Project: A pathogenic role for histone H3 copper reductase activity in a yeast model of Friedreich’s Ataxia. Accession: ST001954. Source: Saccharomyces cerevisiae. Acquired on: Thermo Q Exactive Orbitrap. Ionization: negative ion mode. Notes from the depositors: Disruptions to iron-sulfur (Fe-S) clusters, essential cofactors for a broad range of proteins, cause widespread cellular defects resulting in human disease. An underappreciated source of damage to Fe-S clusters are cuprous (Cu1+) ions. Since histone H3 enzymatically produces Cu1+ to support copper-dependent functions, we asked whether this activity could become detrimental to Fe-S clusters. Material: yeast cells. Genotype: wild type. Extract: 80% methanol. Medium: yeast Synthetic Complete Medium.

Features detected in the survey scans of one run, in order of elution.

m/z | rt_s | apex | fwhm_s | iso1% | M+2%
103.0385 | 258 | 5.5e5 | 35 | - | -
91.0346 | 258 | 5.0e5 | 23 | - | -
82.9526 | 258 | 4.8e5 | 11 | - | -
329.0198 | 258 | 3.6e5 | 11 | - | -
89.0133 | 258 | 3.4e5 | 11 | - | -
91.0446 | 258 | 3.4e5 | 20 | - | -
91.0333 | 258 | 3.3e5 | 20 | - | -
329.0381 | 258 | 3.0e5 | 11 | - | -
91.0463 | 258 | 2.8e5 | 23 | - | -
89.0448 | 258 | 2.3e5 | 20 | - | -
225.0983 | 258 | 2.1e5 | 23 | - | -
137.0818 | 258 | 2.0e5 | 14 | - | -
71.0060 | 258 | 1.3e5 | 11 | - | -
71.0140 | 258 | 9.9e4 | 14 | - | -
469.1671 | 258 | 8.7e4 | 17 | - | -
327.0839 | 261 | 1.2e6 | 49 | 12 | -
72.9916 | 261 | 6.9e5 | 20 | - | -
352.1292 | 261 | 3.8e5 | 23 | - | -
160.0056 | 261 | 3.1e5 | 51 | - | -
418.1459 | 261 | 2.0e5 | 26 | - | -
381.1879 | 261 | 1.9e5 | 66 | - | -
463.1822 | 261 | 1.4e5 | 26 | - | -
137.0440 | 261 | 1.3e5 | 26 | - | -
160.0964 | 261 | 1.3e5 | 20 | - | -
113.0341 | 261 | 1.3e5 | 57 | - | -
151.0053 | 261 | 1.3e5 | 17 | - | -
132.9948 | 261 | 1.0e5 | 17 | - | -
191.0719 | 261 | 9.6e4 | 17 | - | -
227.0916 | 261 | 6.8e4 | 26 | - | -
130.1019 | 264 | 1.3e6 | 14 | - | -
379.0996 | 264 | 7.9e5 | 11 | - | -
130.0456 | 264 | 7.3e5 | 20 | - | -
130.0718 | 264 | 5.6e5 | 29 | - | -
308.0726 | 264 | 4.6e5 | 29 | - | -
449.1882 | 264 | 4.5e5 | 29 | 23 | -
381.1151 | 264 | 3.8e5 | 12 | - | -
267.1091 | 264 | 3.6e5 | 17 | - | -
89.0325 | 264 | 3.5e5 | 17 | - | -
91.0432 | 264 | 3.2e5 | 23 | - | -
89.0258 | 264 | 2.9e5 | 17 | - | -
